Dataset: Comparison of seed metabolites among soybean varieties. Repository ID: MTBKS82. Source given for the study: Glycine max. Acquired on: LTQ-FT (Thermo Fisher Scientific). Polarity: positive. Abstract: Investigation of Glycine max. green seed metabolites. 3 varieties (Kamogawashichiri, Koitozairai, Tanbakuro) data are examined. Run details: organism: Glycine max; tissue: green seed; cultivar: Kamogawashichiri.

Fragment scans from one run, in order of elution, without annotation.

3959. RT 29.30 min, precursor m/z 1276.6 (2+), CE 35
1736.9 10
1557.3 6
1554.8 8
1208.9 9
1197.7 7
1195.4 12
1194.1 100
1186.7 7
1185.0 35
1125.1 6
1094.7 6
938.1 7
919.3 6
813.2 47
764.3 8
633.0 25
616.1 11
615.2 66
598.5 12
597.4 25
580.3 12
579.5 28
534.9 6
457.3 36
439.3 27
422.5 12
421.4 49
403.4 7

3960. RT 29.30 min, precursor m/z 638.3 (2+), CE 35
945.1 17
840.3 44
812.7 10
726.5 10
696.6 10
695.3 13
621.3 43
620.4 12
619.0 44
607.4 100
605.6 23
602.5 32
593.7 12
585.4 13
566.8 25
547.7 8
539.3 21
527.7 9
477.6 9
452.4 21
396.5 9
395.4 27
389.5 11
307.5 16
255.3 16
244.6 9
235.4 19
184.1 20

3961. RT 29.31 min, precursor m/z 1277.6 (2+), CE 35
1738.4 20
1737.5 21
1736.6 14
1605.4 13
1196.0 12
1195.0 16
1194.2 74
1094.7 19
938.2 19
936.8 23
814.3 22
813.3 65
803.4 11
651.2 11
635.4 13
633.9 13
633.0 28
616.3 57
615.3 100
598.4 11
597.3 73
579.5 27
457.4 94
440.5 28
439.5 90
427.5 12
422.4 15
421.5 43

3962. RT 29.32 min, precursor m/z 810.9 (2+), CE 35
1222.6 9
1221.6 18
1166.6 7
1165.6 21
1164.6 28
1066.6 9
1065.6 14
994.4 6
793.8 5
793.0 6
789.1 7
788.2 29
738.2 17
737.1 83
736.4 99
727.8 8
723.1 18
722.4 10
681.1 19
680.1 100
666.1 30
456.3 4
308.3 5

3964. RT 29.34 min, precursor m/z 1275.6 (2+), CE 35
1571.0 16
1555.8 21
1184.8 34
1106.0 31
936.4 22
892.1 18
883.2 17
813.1 16
697.3 33
633.0 13
624.8 23
615.4 100
614.4 21
597.7 6
579.4 13
461.4 18
439.4 41
427.0 27
421.4 38
403.5 12
381.4 23

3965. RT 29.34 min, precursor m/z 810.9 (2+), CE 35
1222.7 7
1221.7 9
1165.6 12
1164.6 19
1066.6 4
1065.5 9
994.6 4
793.3 7
788.1 13
737.7 16
736.7 100
722.6 16
681.5 5
680.5 31
679.9 38
666.6 12
665.9 10

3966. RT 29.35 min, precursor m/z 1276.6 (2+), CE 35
1736.9 11
1728.9 6
1194.7 11
1193.9 80
1185.8 12
1184.8 16
1143.1 15
1098.9 7
1093.8 13
945.4 11
938.0 11
936.9 6
822.9 10
814.3 10
813.3 25
765.1 10
710.6 5
633.3 21
616.4 33
615.2 100
589.5 9
578.8 15
539.3 8
469.5 16
457.4 23
439.4 53
421.4 80
379.4 9

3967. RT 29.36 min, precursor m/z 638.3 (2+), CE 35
1124.6 14
945.5 5
906.4 5
846.4 6
620.5 56
619.2 20
608.6 27
607.4 100
605.6 15
583.5 9
557.1 31
540.4 7
525.4 5
524.5 8
493.0 7
465.6 4
459.5 8
452.6 11
436.9 28
427.5 7
425.3 10
398.4 14
371.4 11
363.2 6
356.0 8
333.4 4
332.2 6
195.5 4

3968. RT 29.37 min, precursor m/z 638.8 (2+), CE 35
945.4 10
670.6 12
625.4 9
623.4 8
621.6 9
620.4 38
619.4 22
613.4 20
608.3 46
607.5 100
573.3 17
553.5 40
511.5 17
491.1 7
464.5 8
449.3 15
448.3 11
427.3 18
425.5 27
413.4 6
396.3 6
395.6 13
383.0 22
378.0 6
353.4 16
327.7 9
302.0 8
226.3 12

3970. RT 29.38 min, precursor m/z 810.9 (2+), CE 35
1222.7 7
1221.6 8
1165.7 13
1164.7 17
1066.6 5
1065.7 10
994.5 4
793.2 7
788.2 17
737.6 17
736.7 100
728.0 7
722.6 14
680.6 34
679.8 30
666.6 10
665.9 11

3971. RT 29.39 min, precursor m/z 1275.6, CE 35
1238.3 63
1231.3 20
1183.8 17
1147.0 42
1124.5 33
1106.1 45
1057.7 38
937.2 81
901.2 60
883.2 71
827.7 35
809.5 100
793.3 35
613.4 33
597.4 23
553.0 21
524.8 81
457.2 36
439.8 37
421.1 45
419.5 58
403.6 51

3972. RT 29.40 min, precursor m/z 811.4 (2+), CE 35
1222.7 7
1221.6 7
1165.6 12
1164.6 19
1066.6 4
1065.6 9
994.5 4
792.9 4
789.1 4
788.2 15
737.6 23
736.7 100
728.2 5
722.7 15
681.1 11
680.1 57
666.2 16

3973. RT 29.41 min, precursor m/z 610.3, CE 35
578.4 5
577.4 20
449.3 22
448.3 87
436.2 12
398.3 22
397.2 100
368.1 9
366.3 5
365.3 13
236.1 7
195.2 14

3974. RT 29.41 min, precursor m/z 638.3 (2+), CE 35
1135.2 7
930.5 7
663.6 28
607.4 100
605.1 6
591.7 9
588.7 4
560.2 7
556.2 7
523.1 4
511.1 9
496.6 9
484.1 7
473.4 9
467.5 17
449.5 18
448.2 10
427.8 7
425.2 12
411.3 19
409.2 6
381.2 8
312.8 5
299.2 5
191.5 9

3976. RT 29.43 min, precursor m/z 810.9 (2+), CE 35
1222.7 6
1221.7 7
1165.6 11
1164.6 19
1066.6 4
1065.5 8
994.4 6
793.3 7
788.7 10
787.9 8
737.6 20
736.7 100
727.9 5
723.1 7
722.5 9
680.7 34
679.9 29
666.6 6
665.9 12

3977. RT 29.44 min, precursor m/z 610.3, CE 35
578.4 7
577.3 19
450.3 5
449.3 20
448.3 83
436.3 10
398.3 18
397.2 100
368.1 10
365.3 7
236.1 7
195.1 15

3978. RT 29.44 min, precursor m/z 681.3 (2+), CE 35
955.3 39
870.0 16
810.9 10
804.0 24
748.5 19
665.9 100
663.4 20
662.3 23
661.6 29
657.9 37
625.4 22
624.3 17
581.2 24
568.4 52
566.6 12
558.3 14
537.2 9
533.7 21
519.1 10
502.1 21
501.3 11
479.4 12
451.2 21
436.7 17
393.5 13
288.1 18
266.2 11
244.4 22

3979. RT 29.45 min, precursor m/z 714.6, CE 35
697.3 5
696.4 100
573.5 6
534.5 11

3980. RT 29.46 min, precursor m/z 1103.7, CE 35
1085.6 6
1084.7 15
1083.6 18
1045.5 8
1044.5 18
1043.4 41
893.4 5
892.6 13
891.9 6
859.4 4
834.4 7
745.3 6
667.4 8
666.4 49
665.3 100
648.4 10
647.4 26
632.4 5
607.3 12
536.3 5
514.2 5
504.3 6
487.4 7
486.3 9
485.5 10
339.3 8

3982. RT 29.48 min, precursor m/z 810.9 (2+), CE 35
1222.6 7
1221.6 14
1166.7 6
1165.7 14
1164.6 28
1066.6 6
1065.6 7
995.6 6
794.2 8
793.2 10
789.1 6
788.2 27
737.5 27
736.6 100
722.8 23
681.0 13
680.1 72
666.1 26

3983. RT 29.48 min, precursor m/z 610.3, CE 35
578.4 7
577.4 23
450.3 4
449.3 20
448.3 95
436.3 13
398.3 25
397.3 100
369.4 5
368.4 9
366.4 5
365.4 11
236.3 10
195.1 17

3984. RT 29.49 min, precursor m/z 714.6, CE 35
697.5 4
696.4 100
573.5 10
534.5 14
516.5 4

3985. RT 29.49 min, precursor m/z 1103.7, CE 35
1085.6 9
1084.7 9
1083.6 22
1045.6 9
1044.5 22
1043.6 37
893.5 6
892.5 10
891.9 5
859.7 6
834.3 6
667.4 8
666.4 35
665.3 100
648.3 9
647.3 18
632.4 5
608.4 7
607.5 11
536.5 4
504.4 5
486.3 8
485.3 13
339.2 7

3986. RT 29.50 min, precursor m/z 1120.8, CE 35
1102.7 100
1101.9 33
1085.7 7
1084.8 26
1045.3 14
1044.5 62
1008.9 15
894.6 6
893.7 11
893.0 19
880.3 9
860.5 7
667.4 5
666.4 83
665.5 64
648.4 6
608.6 6
570.4 19
567.5 6
487.3 6
486.2 5

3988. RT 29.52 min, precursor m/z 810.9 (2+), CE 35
1222.7 7
1221.7 7
1165.6 14
1164.6 16
1066.6 4
1065.5 8
793.6 6
789.0 6
788.1 19
737.6 19
736.6 100
728.1 6
722.8 22
681.1 9
680.2 56
666.1 19
308.4 5

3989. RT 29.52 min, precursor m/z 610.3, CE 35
592.4 5
578.4 7
577.4 25
450.4 4
449.3 25
448.3 98
436.2 13
398.3 24
397.3 100
396.6 10
395.3 4
368.3 11
365.3 15
236.3 8
195.1 17

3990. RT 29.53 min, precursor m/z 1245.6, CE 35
1178.8 100
1115.3 5
1095.0 22
1079.6 7
1041.4 7
1006.5 18
937.4 21
711.4 6
633.0 17
615.0 6
579.2 7
571.4 6
515.6 9
439.7 12
421.5 38
381.4 23
361.2 22
350.8 11

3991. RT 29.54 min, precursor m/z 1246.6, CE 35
1201.3 89
1180.1 67
1179.4 46
1168.9 25
1157.0 69
1148.1 50
1113.3 35
1112.5 21
1104.6 50
1097.4 24
1094.7 40
1076.7 28
937.7 32
936.8 16
783.2 49
650.8 26
633.2 72
625.4 19
616.6 21
615.5 100
597.4 22
589.1 34
579.2 29
558.7 15
457.1 28
439.6 98
421.4 93
401.3 21

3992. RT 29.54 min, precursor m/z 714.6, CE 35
696.4 100
573.5 7
534.4 12

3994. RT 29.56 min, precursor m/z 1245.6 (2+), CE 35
1875.9 16
1706.6 8
1639.8 7
1208.4 18
1178.9 7
1178.3 20
1176.8 32
1170.2 35
1156.5 17
1094.9 32
1068.7 13
1051.4 9
1038.3 16
783.5 14
747.1 32
711.5 34
693.4 5
633.0 47
615.4 100
604.8 14
597.4 10
553.1 15
517.6 16
462.9 14
429.4 5
421.2 21
411.8 7
377.7 5

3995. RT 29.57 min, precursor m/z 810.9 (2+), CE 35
1222.6 8
1221.6 14
1166.7 4
1165.7 16
1164.6 31
1066.5 6
1065.6 15
994.6 7
794.2 6
793.2 9
788.5 12
787.9 13
738.1 5
737.1 100
736.4 82
727.8 7
723.5 6
722.7 24
681.7 5
681.0 15
680.1 90
666.6 17
665.9 14
308.3 5

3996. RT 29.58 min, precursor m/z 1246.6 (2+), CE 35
1707.2 10
1307.4 9
1180.0 13
1179.0 57
1172.5 8
1171.2 9
1101.5 9
1095.8 11
1095.0 8
937.0 21
920.4 7
919.2 10
804.9 10
804.1 7
782.9 9
764.8 8
729.3 8
693.5 14
650.7 8
633.3 41
616.4 17
615.4 100
597.4 34
579.5 15
463.3 9
457.5 37
439.4 41
421.3 22

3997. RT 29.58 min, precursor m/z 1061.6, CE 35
899.0 16
719.0 8
691.0 4
669.5 17
599.3 36
581.3 100
511.6 8
511.0 14
423.4 74
421.4 10
405.5 25
365.5 4
321.1 5

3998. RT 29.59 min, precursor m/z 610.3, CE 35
578.4 7
577.4 25
450.3 4
449.3 24
448.3 99
436.2 12
398.3 25
397.3 100
396.6 10
368.3 11
366.3 4
365.2 10
236.2 8
195.1 18

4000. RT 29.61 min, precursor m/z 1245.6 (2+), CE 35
1787.2 8
1576.2 16
1209.8 16
1179.6 11
1178.5 100
1170.4 14
1169.5 47
1167.4 8
1156.8 18
1112.4 19
1095.0 49
1094.4 14
1092.5 10
1077.2 26
1015.9 11
937.5 19
919.0 15
883.8 13
752.6 10
633.1 57
615.5 40
614.8 30
597.6 53
596.9 31
579.4 11
439.3 39
431.5 8
421.5 23

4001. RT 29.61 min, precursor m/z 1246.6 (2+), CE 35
1586.1 5
1179.4 39
1178.8 14
1178.2 7
1169.7 12
1157.8 8
1112.6 11
1096.1 8
1095.2 22
1094.3 9
1091.3 10
963.2 6
937.0 36
783.1 10
764.7 5
747.4 7
729.0 6
651.1 11
633.2 61
632.5 7
615.4 100
597.4 29
579.5 21
499.3 5
457.3 50
439.3 44
421.4 34
403.5 6

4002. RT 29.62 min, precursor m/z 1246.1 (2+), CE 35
1876.1 5
1706.9 10
1179.5 13
1178.6 38
1177.8 20
1169.6 15
1156.9 8
1095.0 26
1094.3 19
938.1 6
936.9 18
883.3 8
804.2 6
782.9 23
764.8 8
693.4 9
651.1 9
650.4 7
633.0 29
615.4 100
598.1 6
597.4 45
579.4 7
517.4 6
457.3 37
439.3 42
421.5 18
403.1 9

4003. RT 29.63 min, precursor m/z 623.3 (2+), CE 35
766.8 5
710.2 4
615.4 5
607.3 100
605.5 7
593.5 5
492.1 5
491.1 9
413.4 15
412.8 5
411.3 21
395.4 8
363.4 7

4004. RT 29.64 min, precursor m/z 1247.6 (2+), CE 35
1180.2 15
1179.2 50
1178.4 15
1170.3 14
1156.8 11
1113.9 9
1112.9 19
1095.5 14
1094.7 34
937.8 15
936.9 41
919.7 11
918.8 11
783.0 12
651.0 9
634.2 13
633.1 38
616.5 17
615.3 100
598.5 10
597.3 32
579.8 9
570.9 9
553.4 11
458.4 10
457.2 38
439.4 35
421.5 22

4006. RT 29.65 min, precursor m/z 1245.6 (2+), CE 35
1706.7 10
1208.7 8
1179.3 20
1178.6 97
1169.1 20
1160.4 20
1156.5 26
1094.6 49
1043.8 9
1022.1 8
937.6 10
936.9 13
919.0 7
804.2 9
765.3 10
651.2 6
633.4 25
632.1 6
615.3 100
600.3 6
599.0 9
597.4 63
579.3 16
553.3 13
457.2 51
439.3 45
421.5 27
403.4 9

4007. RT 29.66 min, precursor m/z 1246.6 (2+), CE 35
1376.9 8
1307.8 12
1179.3 75
1178.5 50
1176.7 7
1169.8 34
1161.2 10
1156.9 11
1148.0 7
1096.0 7
1095.2 27
1094.2 15
937.1 27
919.3 10
783.2 13
765.4 9
711.5 10
651.2 17
633.9 10
633.0 59
616.3 7
615.3 100
597.4 51
579.5 27
457.4 52
439.5 52
421.5 44
403.6 18

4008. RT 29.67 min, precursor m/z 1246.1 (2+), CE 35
1307.3 10
1179.9 10
1179.0 73
1169.7 22
1168.7 6
1160.6 12
1157.0 12
1156.3 7
1096.0 6
1095.3 5
1094.5 23
1081.2 6
962.5 5
936.8 19
783.0 22
765.5 6
729.4 6
650.8 7
633.3 16
632.6 9
615.4 100
597.5 25
579.4 11
571.3 5
553.5 6
457.4 49
439.5 33
421.4 36

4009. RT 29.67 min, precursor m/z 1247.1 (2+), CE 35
1706.5 10
1179.5 38
1178.8 53
1177.9 8
1170.7 10
1169.9 15
1156.7 14
1112.9 8
1095.6 31
1094.6 52
937.2 29
804.6 10
783.1 22
764.8 11
651.2 12
634.1 9
633.1 51
616.3 14
615.3 100
598.6 9
597.4 47
579.5 20
458.5 10
457.3 36
440.4 7
439.4 54
421.5 42
399.4 7

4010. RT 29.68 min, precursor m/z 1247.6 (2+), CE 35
1179.3 77
1178.3 24
1171.0 9
1170.1 31
1169.3 11
1157.6 10
1156.2 12
1112.2 16
1095.8 35
1094.8 25
1094.0 24
1069.2 8
937.9 12
936.9 54
783.0 16
764.9 8
650.9 10
633.1 62
616.3 22
615.3 100
597.3 43
579.4 16
458.6 8
457.3 44
440.3 12
439.4 38
421.5 20
403.5 11

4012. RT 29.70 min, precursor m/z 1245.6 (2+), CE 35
1568.0 13
1308.1 29
1179.5 36
1178.9 82
1175.9 14
1169.5 38
1157.1 15
1156.3 52
1094.4 42
1090.7 18
1067.9 9
936.7 34
930.0 14
928.6 10
783.1 38
764.9 11
633.2 59
615.2 100
597.6 11
594.6 12
579.9 12
579.2 10
515.3 9
457.1 73
439.5 57
421.4 43
381.4 10
364.9 9

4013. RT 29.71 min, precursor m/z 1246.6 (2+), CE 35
1180.0 7
1179.1 74
1178.2 11
1169.3 17
1157.5 6
1156.7 6
1096.0 8
1094.8 48
1068.6 7
938.1 10
937.0 60
782.9 9
729.3 7
711.0 7
650.9 9
633.4 6
632.8 48
616.4 6
615.3 100
598.4 8
597.4 30
579.5 18
475.2 10
458.6 7
457.3 50
439.4 65
421.5 40
403.5 12

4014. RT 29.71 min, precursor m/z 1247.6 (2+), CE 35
1376.8 9
1179.9 14
1179.1 55
1178.0 10
1170.5 24
1169.5 27
1157.8 10
1156.8 28
1112.7 11
1096.9 10
1094.7 60
1082.2 15
936.7 21
919.4 11
783.2 12
675.6 9
634.0 24
633.0 47
616.4 18
615.2 100
598.6 10
597.8 9
597.0 23
579.6 18
457.3 38
440.5 17
439.4 51
421.5 42

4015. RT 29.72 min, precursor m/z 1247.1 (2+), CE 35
1179.8 18
1179.0 59
1170.3 8
1169.4 14
1113.7 8
1113.0 9
1104.6 11
1095.0 33
1094.4 14
1082.7 7
1069.1 8
937.9 11
936.9 61
936.3 8
918.8 10
901.3 11
650.9 15
634.1 12
633.1 68
616.3 36
615.3 100
597.3 37
553.4 8
457.3 29
440.2 8
439.4 67
422.4 9
421.5 34

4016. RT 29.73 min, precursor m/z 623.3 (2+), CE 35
607.5 100
605.5 4
593.3 8
591.4 10
589.4 7
586.6 7
581.5 8
568.4 5
559.4 4
492.3 5
450.4 5
448.6 4
413.3 46
412.7 8
411.4 26
395.4 9
381.2 7

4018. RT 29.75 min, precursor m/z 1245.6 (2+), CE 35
1706.9 18
1686.5 17
1346.0 56
1288.1 37
1214.6 49
1179.8 13
1179.0 100
1178.0 30
1117.0 14
1112.2 13
1095.1 36
1068.6 35
981.0 31
937.0 59
790.2 19
785.6 15
782.9 14
660.9 15
633.6 41
615.5 77
614.8 25
579.4 15
570.6 18
553.2 14
457.3 58
439.4 96
421.4 34
393.8 15

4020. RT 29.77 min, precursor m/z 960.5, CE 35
797.2 29
635.0 10
618.1 11
616.9 43
600.3 27
599.4 100
598.7 5
582.5 8
581.4 24
501.0 5
442.4 13
441.3 52
424.3 10
423.3 45
405.3 7
